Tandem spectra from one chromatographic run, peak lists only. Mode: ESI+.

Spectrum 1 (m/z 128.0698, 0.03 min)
53.0382:94
54.0334:79
54.0415:44
55.0174:66
55.0538:331
56.0208:34
56.0490:54
57.0443:104
58.0646:45
65.0380:55
67.0411:145
68.0488:61
70.0645:567
71.0486:44
72.0438:28
80.0488:96
82.0362:38
82.0644:1000
83.0484:26
83.0722:31
84.0801:65
86.0051:30
86.0592:72
100.0749:509
102.0457:46
110.0310:33
110.0592:131
128.0700:503

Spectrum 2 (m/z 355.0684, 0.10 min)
50.9537:24
57.0695:29
61.0099:40
72.0800:41
73.0462:659
74.0456:103
74.0497:73
91.0566:1000
92.0562:135
94.0310:23
212.1159:23
212.9378:23
241.0308:23
268.9769:47
269.9778:106
285.0084:206
286.0087:626
304.0183:28

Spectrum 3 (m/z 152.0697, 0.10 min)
55.9339:189
56.9643:107
65.0379:172
67.0539:110
68.0491:130
79.0535:375
80.0487:328
81.0330:108
81.0691:145
82.0643:232
92.0487:123
93.0566:188
95.0482:111
96.0435:237
96.0801:236
101.9490:487
106.0031:118
106.0642:519
107.0482:188
108.0439:182
109.0517:107
110.0591:1000
119.9593:213
124.0386:149
124.0746:498
134.0590:497
137.9703:144
152.0701:762

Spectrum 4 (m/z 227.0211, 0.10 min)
55.0536:337
56.9643:204
57.0328:140
57.0692:300
67.0536:183
69.0691:250
79.0535:110
81.0691:222
83.0843:103
84.9587:238
93.0692:100
95.0847:106
97.0708:95
97.1001:119
107.0847:184
128.0608:95
166.9443:276
184.9550:224
194.9391:182
208.9550:98
209.0108:301
210.9889:272
211.0083:212
212.9502:212
227.0202:1000

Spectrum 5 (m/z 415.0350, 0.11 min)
61.0098:30
72.9208:19
73.0460:679
75.0252:30
80.9309:21
91.0564:972
93.0356:18
162.1542:17
293.0293:17
295.1955:25
313.2031:191
322.7754:17
326.9662:52
331.2132:101
344.9748:1000
345.0230:24
399.0060:25
415.0352:252

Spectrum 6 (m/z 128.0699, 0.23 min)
53.0382:69
54.0334:63
54.0415:39
55.0174:51
55.0538:304
56.0207:27
56.0490:43
57.0331:25
57.0443:98
58.0282:24
58.0647:46
65.0381:53
67.0411:121
68.0489:52
70.0645:521
71.0485:36
72.0437:24
80.0487:78
82.0362:34
82.0644:1000
83.0722:39
84.0800:52
86.0593:60
100.0749:470
102.0454:46
110.0308:31
110.0592:136
128.0700:475

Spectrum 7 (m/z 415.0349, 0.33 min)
61.0099:37
73.0460:688
91.0564:990
295.1918:35
313.2031:121
326.9657:75
331.2137:70
344.9747:1000
345.0241:21
415.0352:253

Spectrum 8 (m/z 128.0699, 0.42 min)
53.0382:62
54.0334:86
54.0416:31
55.0174:50
55.0538:303
56.0208:29
56.0490:53
57.0331:25
57.0443:99
58.0647:42
65.0381:49
67.0411:117
68.0489:46
70.0646:533
71.0485:49
80.0487:89
82.0362:25
82.0644:1000
83.0484:30
83.0723:43
84.0801:62
86.0051:29
86.0593:69
100.0749:500
102.0455:37
110.0309:38
110.0592:134
128.0700:495

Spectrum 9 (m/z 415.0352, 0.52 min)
61.0098:23
73.0460:640
75.0254:25
91.0564:926
114.9382:17
295.1940:22
297.2412:20
313.2036:146
326.9647:65
331.2141:92
344.9397:31
344.9748:1000
345.0232:28
359.8245:17
384.4544:20
399.0053:20
415.0352:230

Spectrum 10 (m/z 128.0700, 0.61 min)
53.0382:82
54.0335:68
54.0415:43
55.0174:59
55.0538:297
56.0208:34
56.0491:64
57.0331:28
57.0443:94
58.0647:43
65.0381:38
67.0411:130
68.0489:55
70.0645:548
71.0485:59
72.0437:27
80.0488:91
82.0361:39
82.0644:1000
83.0723:30
84.0801:62
86.0051:35
86.0593:61
100.0749:519
102.0456:50
110.0310:27
110.0592:140
128.0700:535

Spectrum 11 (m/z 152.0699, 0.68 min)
55.9340:192
56.9644:121
65.0381:119
67.0537:169
68.0489:209
79.0535:372
80.0488:371
82.0644:203
92.0487:128
93.0566:112
94.0644:134
95.0484:110
95.0596:150
96.0435:216
96.0800:258
101.9490:584
106.0033:112
106.0643:590
107.0486:224
108.0435:163
109.0515:173
110.0592:1000
119.9595:252
124.0382:159
124.0747:663
134.0588:323
137.9705:118
152.0702:785

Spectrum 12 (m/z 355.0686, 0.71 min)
57.0695:25
72.0800:33
73.0460:639
74.0455:125
74.0496:60
80.0411:18
81.0694:20
91.0565:1000
92.0560:144
267.9984:24
268.9778:48
269.9775:138
285.0080:242
286.0085:672
304.0177:41
312.2856:20

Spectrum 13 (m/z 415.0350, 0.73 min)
61.0100:17
62.9890:18
73.0460:433
75.0256:19
91.0564:1000
95.0840:13
105.0720:18
134.9098:16
224.2187:14
304.7297:19
313.2032:96
326.9660:47
331.2142:87
344.9747:896
345.0243:21
362.9864:19
415.0349:192

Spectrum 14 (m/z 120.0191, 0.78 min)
55.9340:17
56.9644:20
59.9982:22
65.0381:21
68.9816:39
69.9824:402
71.9513:14
78.0085:23
86.9920:61
87.9929:733
91.0535:13
92.0242:36
92.0488:13
92.0568:12
95.0484:14
101.9490:23
102.0086:15
103.0534:46
105.0025:95
106.0034:1000
110.0347:13
120.0192:91

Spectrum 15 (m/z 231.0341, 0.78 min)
56.9643:53
84.9588:1000
86.9920:32
101.0074:65
102.9693:123
105.0022:47
119.0179:85
129.0023:69
131.0179:56
132.9648:42
133.0335:55
143.0179:55
145.0334:35
147.0127:152
155.0178:36
157.0334:96
160.9597:50
161.0284:119
173.0284:80
175.0441:42
178.9700:34
185.0283:123
188.9544:49
189.0230:36
203.0389:71
206.9651:64
216.9493:108
231.0334:37

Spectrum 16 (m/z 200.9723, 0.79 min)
56.9643:128
68.9816:45
81.0692:20
84.9590:380
86.9920:48
98.9765:81
102.9694:44
105.0025:54
116.9873:203
126.9721:35
131.0848:21
134.9980:600
144.9824:171
145.0336:22
145.1006:22
153.0084:271
154.9065:35
155.0006:29
162.9928:1000
172.9775:60
173.0113:43
173.0284:45
177.0071:34
182.9013:58
182.9953:23
190.9550:37
190.9877:988
200.9723:61

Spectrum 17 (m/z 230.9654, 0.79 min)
56.9643:60
84.9589:1000
86.9919:30
101.0075:52
102.9694:124
105.0024:37
115.0230:25
119.0180:75
129.0023:61
131.0179:51
132.9649:41
133.0336:50
143.0179:52
145.0334:35
147.0128:125
155.0178:26
157.0336:79
160.9598:57
161.0284:94
173.0285:58
175.0443:32
178.9703:34
185.0284:99
188.9547:54
190.9875:33
203.0391:60
206.9653:65
216.9495:106

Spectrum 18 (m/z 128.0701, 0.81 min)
53.0381:69
54.0334:81
54.0415:39
55.0174:54
55.0538:319
56.0490:55
56.9643:63
57.0443:102
58.0647:46
65.0381:57
67.0411:131
68.0487:51
70.0645:520
71.0485:44
80.0488:74
82.0644:1000
83.0722:35
84.0800:37
86.0593:65
86.9919:46
100.0232:42
100.0749:455
102.0456:37
105.0025:50
110.0592:134
117.9885:41
118.0341:52
128.0700:458

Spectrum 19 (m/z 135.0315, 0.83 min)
56.9643:329
70.9792:19
79.0536:14
84.9590:1000
88.9896:32
102.9695:126
107.0001:41
116.9870:11
120.9800:20

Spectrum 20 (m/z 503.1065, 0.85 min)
73.0463:263
90.9760:72
91.0567:305
114.9729:14
128.9403:15
149.0441:309
167.0546:659
191.0754:28
220.9340:31
221.0843:25
237.0678:73
239.0938:170
253.0453:21
264.2665:15
266.9996:14
271.7414:14
281.0505:105
283.0287:61
288.9181:14
299.0603:1000
317.0473:29
326.9667:25
344.9749:286
350.8919:40
359.0266:135
366.8625:15
367.0260:140
415.0343:160

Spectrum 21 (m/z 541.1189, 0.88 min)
64.9767:113
90.9757:152
95.0812:10
132.9858:16
154.1772:11
158.9627:19
191.0751:21
200.9508:162
207.0492:20
220.9326:70
226.9508:22
280.9651:12
288.9199:46
293.2343:12
336.9164:25
345.4048:11
390.8462:11
469.2992:10
541.1183:1000

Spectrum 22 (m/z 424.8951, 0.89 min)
90.9761:1000
106.9499:46
158.9633:19
220.9334:653
288.9204:204

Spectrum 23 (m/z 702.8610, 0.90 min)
90.9761:406
158.9632:458
226.9501:1000
294.9373:35
362.9241:99
430.9104:14

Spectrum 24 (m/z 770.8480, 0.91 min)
90.9761:358
158.9633:411
226.9503:1000
294.9376:39
362.9244:144
430.9109:31

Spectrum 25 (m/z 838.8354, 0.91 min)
90.9762:291
158.9634:359
226.9506:1000
294.9380:54
362.9249:206
430.9120:67

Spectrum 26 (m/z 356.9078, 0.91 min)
73.0461:89
75.0429:14
90.9758:1000
91.0566:120
93.0533:15
106.9497:37
220.9083:10
220.9334:417
270.9765:13
285.0092:12
287.0066:46
288.9215:39

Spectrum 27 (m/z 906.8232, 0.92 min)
90.9761:307
158.9632:363
226.9502:1000
294.9373:48
362.9241:218
430.9106:99

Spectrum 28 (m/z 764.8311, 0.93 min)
90.9759:291
106.9497:66
158.9630:56
174.9368:27
220.9332:416
226.9502:89
242.9243:76
272.9432:23
288.9203:1000
356.9073:91
424.8946:85

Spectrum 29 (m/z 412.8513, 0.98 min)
57.9627:87
96.9216:165
98.9184:87
112.8947:1000
171.0041:172
189.0147:255
228.1013:89
285.1930:90
301.1397:693

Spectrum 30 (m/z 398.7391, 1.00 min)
57.0694:40
80.9471:92
82.9442:87
96.9209:1000
98.9183:303
104.1060:91
112.8948:47
120.0030:32
134.0178:102
151.0135:34
169.9847:47
191.0392:247
200.0395:265
207.0132:203
213.0211:56
214.7800:34
215.1766:36
219.0816:241
221.0174:121
222.0208:37
222.9872:49
280.0897:63
281.0938:41

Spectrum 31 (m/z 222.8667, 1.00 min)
69.0692:26
73.0461:78
79.0540:29
91.0564:77
96.9209:1000
105.0771:28
207.0316:55
209.0104:330

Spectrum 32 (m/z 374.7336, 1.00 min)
73.0461:16
80.9471:263
82.9441:119
91.0566:18
112.8948:20
138.9059:25
140.9024:40
173.0286:40
191.0394:1000
198.8608:23
198.9734:17
201.0421:35
207.0133:265
207.0346:19
210.9899:10
285.0216:33

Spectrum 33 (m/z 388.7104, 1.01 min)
65.9615:65
70.0680:58
72.9316:54
80.9472:134
82.9439:113
96.9209:1000
98.9181:234
159.0488:74
191.0392:748
192.0422:89
213.0207:68
219.0813:265
220.0847:125
324.0875:74

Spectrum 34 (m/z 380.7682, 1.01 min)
62.9813:306
80.9472:173
132.0024:99
138.9051:28
146.0180:28
171.9949:78
173.0286:25
191.0393:439
195.9952:25
199.9895:1000
204.0230:53
207.0131:435
213.0214:64
226.0051:62
228.0210:34
231.0320:51
243.0313:33
253.0148:28
255.0314:488
269.0469:170
295.0234:57
309.0042:25
309.0396:80
321.0025:34
323.0185:399
335.0181:77
337.0343:224
353.0287:84

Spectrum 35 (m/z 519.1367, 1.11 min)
73.0460:167
79.9950:18
91.0564:201
149.0436:175
167.0541:435
189.0021:35
221.0821:20
223.0608:31
225.0419:65
237.0779:22
239.0934:113
249.0222:19
281.0505:121
283.0284:49
299.0601:1000
326.9635:24
339.0366:42
344.9749:250
359.0269:80
403.0035:38
415.0350:94

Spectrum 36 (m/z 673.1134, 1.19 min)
132.0020:23
138.0511:13
182.0411:10
199.9892:36
203.0754:35
204.0231:93
217.0550:19
221.0859:20
233.0495:20
247.0651:31
255.0315:15
279.0552:58
315.0786:312
331.0434:11
337.0602:1000
338.0625:14
359.0408:19
381.0241:283
673.1102:17

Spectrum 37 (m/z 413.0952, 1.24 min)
80.9472:39
84.9591:11
98.9745:41
143.0011:11
155.0009:23
173.0115:18
203.0220:97
221.0070:20
221.0320:724
239.0146:17
239.0425:457
249.0268:1000
249.0576:18
267.0374:547
301.1387:27
367.0903:33

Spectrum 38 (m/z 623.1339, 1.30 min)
56.9646:22
164.0222:20
181.0634:22
183.0439:15
199.0744:65
200.0772:35
201.0526:23
217.0849:23
225.0537:185
226.0569:105
231.0655:19
243.0640:252
244.0673:149
245.0437:23
251.0338:21
252.0346:19
261.0749:75
262.0785:41
269.0435:121
270.0464:89
287.0539:569
288.0569:424
305.0645:225
306.0674:185
331.0435:982
332.0468:1000
349.0557:44
350.0559:39

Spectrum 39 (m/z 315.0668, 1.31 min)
70.0648:32
72.0804:84
110.0206:31
124.0365:40
132.0650:45
136.0364:44
138.0520:86
154.0103:105
156.0260:48
182.0416:1000
183.0973:33
185.0765:35
211.0679:42
227.0877:30
229.0662:50
239.0630:151
255.0463:35
256.0651:33
257.0735:618
271.0803:32

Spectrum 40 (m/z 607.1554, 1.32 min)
189.9341:60
201.9992:47
229.0649:51
315.0658:1000
371.0957:47
439.1987:49
495.2616:110
574.8543:49

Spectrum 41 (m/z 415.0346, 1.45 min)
61.0098:28
62.9194:18
73.0460:611
77.0677:20
91.0564:907
299.0200:33
313.2027:53
326.9651:70
331.2128:45
344.9748:1000
345.0244:27
415.0349:262

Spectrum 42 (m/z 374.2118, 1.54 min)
62.9813:26
72.0800:136
72.0839:25
73.0460:156
87.9608:25
91.0565:179
91.9021:25
153.0444:25
158.0654:46
176.0766:41
194.0868:46
202.9594:65
229.1383:62
246.9487:279
247.1492:64
257.1334:239
264.9602:41
275.0507:37
275.1437:1000
276.9984:43
285.0074:31
286.0082:71
288.0081:50
293.1539:56
312.9606:61
328.9509:31
356.0690:56
358.0715:29

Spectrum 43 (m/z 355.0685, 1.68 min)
61.0100:54
72.0805:57
73.0462:682
74.0457:146
74.0498:65
91.0566:1000
92.0561:183
147.8762:23
267.9986:41
268.9764:36
269.9773:149
285.0082:207
286.0090:722

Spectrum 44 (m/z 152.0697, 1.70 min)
55.0538:104
56.9645:122
65.0381:164
67.0538:143
68.0488:164
72.9365:195
79.0536:333
80.0488:379
81.0328:129
81.0693:123
82.0644:171
89.9393:144
92.0488:149
95.0483:149
96.0435:260
96.0800:263
101.9494:114
106.0643:587
107.0483:171
107.9497:134
108.0435:165
109.0513:133
110.0592:1000
124.0387:131
124.0748:529
125.9601:152
134.0591:482
152.0699:980

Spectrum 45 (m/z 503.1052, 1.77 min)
73.0462:316
79.0887:35
91.0566:439
92.0560:65
149.0439:346
150.0438:117
167.0544:839
168.0547:309
178.2321:41
239.0940:129
240.0942:98
281.0519:116
282.0511:80
284.0308:66
299.0604:752
300.0612:1000
344.9761:191
345.9750:312
359.0277:50
360.0264:151
410.9908:48
416.0358:216

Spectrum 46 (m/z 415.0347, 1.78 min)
61.0099:23
73.0460:636
91.0564:893
135.0023:15
270.9413:17
295.1929:20
313.2033:84
314.9659:31
326.9662:55
331.2128:39
344.9249:35
344.9745:1000
345.0235:36
399.0037:21
415.0348:237

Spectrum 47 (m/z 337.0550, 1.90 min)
56.9643:450
61.0102:14
85.9905:90
97.9907:11
100.0065:10
104.0013:10
109.9903:20
112.0061:321
114.0217:160
128.9851:11
130.0166:178
132.0322:84
148.0272:19
162.0250:379
180.0354:289
188.0049:51
198.0460:13
206.0147:676
224.0251:1000
242.0359:52
244.0300:18
262.0406:16
272.0258:11
289.0518:12
292.0337:75
310.0437:16
320.0281:27
337.0551:267

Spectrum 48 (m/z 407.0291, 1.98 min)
117.0392:284
119.0184:244
127.0235:239
135.0496:121
145.0340:1000
157.0704:169
159.0497:138
163.0445:179
171.0134:114
171.0497:169
175.0808:102
185.0652:611
187.0445:180
189.0237:320
195.0495:516
201.0600:204
207.0343:112
211.0444:293
213.0600:781
215.0152:312
215.0394:174
227.0392:97
229.0547:199
239.0391:547
255.0339:107
257.0497:286
283.0286:142
301.0394:112

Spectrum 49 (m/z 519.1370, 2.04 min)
73.0464:216
91.0568:217
149.0441:212
167.0546:414
221.0835:23
223.0621:38
225.0417:54
239.0936:86
270.9022:12
281.0505:117
281.9002:12
283.0288:65
299.0602:1000
326.9648:21
344.9311:21
344.9745:261
355.0667:12
359.0264:90
415.0337:98
420.7890:13
461.1428:11
514.7904:13

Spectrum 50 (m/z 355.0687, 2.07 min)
57.0696:21
61.0098:30
62.9893:22
73.0461:562
74.0456:97
74.0496:42
91.0565:1000
92.0559:111
92.0606:70
93.0359:25
166.9259:18
203.9943:21
218.0029:20
268.9775:69
269.9779:107
274.2083:23
285.0081:207
286.0088:624
304.0215:29
311.2959:23

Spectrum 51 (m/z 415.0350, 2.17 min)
61.0099:33
62.9890:17
73.0460:645
75.0254:16
91.0565:961
95.1224:17
167.0540:23
295.1917:18
313.2033:86
326.9662:57
331.2143:57
344.9750:1000
345.0236:35
345.9442:17
399.0043:20
415.0351:230

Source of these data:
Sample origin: Homo sapiens
MS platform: Orbitrap Fusion Lumos
Material: plasma (NIST RM 8231 suite)
Extract: cold ethanol protein precipitation
Method: C18 HSS T3, positive mode
Group: suite 3 material A
Title: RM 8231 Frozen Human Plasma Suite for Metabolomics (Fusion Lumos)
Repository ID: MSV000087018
